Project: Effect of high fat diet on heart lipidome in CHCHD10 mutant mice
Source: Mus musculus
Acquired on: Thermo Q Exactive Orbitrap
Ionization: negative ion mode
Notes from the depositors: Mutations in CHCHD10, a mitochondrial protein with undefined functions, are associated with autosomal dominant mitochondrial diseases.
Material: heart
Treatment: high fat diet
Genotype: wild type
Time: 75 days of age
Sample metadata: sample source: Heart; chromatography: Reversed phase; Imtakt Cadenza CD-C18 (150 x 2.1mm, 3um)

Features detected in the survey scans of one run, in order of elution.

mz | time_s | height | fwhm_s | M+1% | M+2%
722.5505 | 1197 | 1.2e5 | 9 | 59 | -
1331.8195 | 1197 | 1.0e5 | 8 | 77 | 34
851.5197 | 1197 | 8.1e4 | 26 | - | -
877.5332 | 1197 | 6.9e4 | 26 | - | -
772.5296 | 1197 | 6.8e4 | 16 | - | -
886.5194 | 1197 | 5.8e4 | 13 | - | -
965.6221 | 1197 | 5.6e4 | 12 | - | -
696.5413 | 1197 | 5.1e4 | 9 | - | -
922.5808 | 1197 | 4.9e4 | 23 | - | -
762.5090 | 1197 | 4.9e4 | 27 | - | -
907.6319 | 1197 | 3.8e4 | 9 | - | -
828.5748 | 1197 | 3.7e4 | 13 | - | -
341.0040 | 1197 | 3.3e4 | 32 | - | -
951.6139 | 1197 | 3.3e4 | 6 | - | -
825.6069 | 1199 | 2.3e5 | 8 | 56 | 21
618.5245 | 1199 | 1.2e5 | 7 | 33 | -
859.5258 | 1199 | 1.0e5 | 26 | - | -
870.5650 | 1199 | 8.9e4 | 11 | - | -
1505.1147 | 1199 | 8.1e4 | 8 | - | -
760.5661 | 1199 | 7.8e4 | 7 | - | -
1526.0921 | 1199 | 6.4e4 | 6 | 47 | -
887.5573 | 1199 | 5.6e4 | 5 | - | -
1573.1377 | 1199 | 5.1e4 | 15 | - | -
910.5221 | 1199 | 4.7e4 | 22 | - | -
902.5107 | 1200 | 8.6e4 | 12 | 60 | -
1590.1822 | 1200 | 7.5e4 | 12 | 70 | -
806.5679 | 1201 | 2.7e5 | 6 | 51 | -
874.5373 | 1201 | 9.3e4 | 8 | - | -
1528.1102 | 1201 | 8.5e4 | 11 | 77 | 63
1561.2064 | 1201 | 7.3e4 | 7 | - | -
924.4910 | 1201 | 6.0e4 | 11 | - | -
950.6108 | 1201 | 6.0e4 | 15 | - | -
308.9980 | 1201 | 3.3e4 | 23 | - | -
912.5362 | 1202 | 4.5e5 | 11 | 56 | -
839.5584 | 1202 | 4.3e5 | 11 | 41 | -
1554.1264 | 1202 | 3.8e5 | 7 | 91 | 44
918.6609 | 1202 | 3.0e5 | 11 | 61 | 18
906.5170 | 1202 | 1.3e5 | 9 | 54 | -
639.5328 | 1202 | 1.3e5 | 8 | 36 | -
1576.1070 | 1202 | 1.2e5 | 7 | 91 | 49
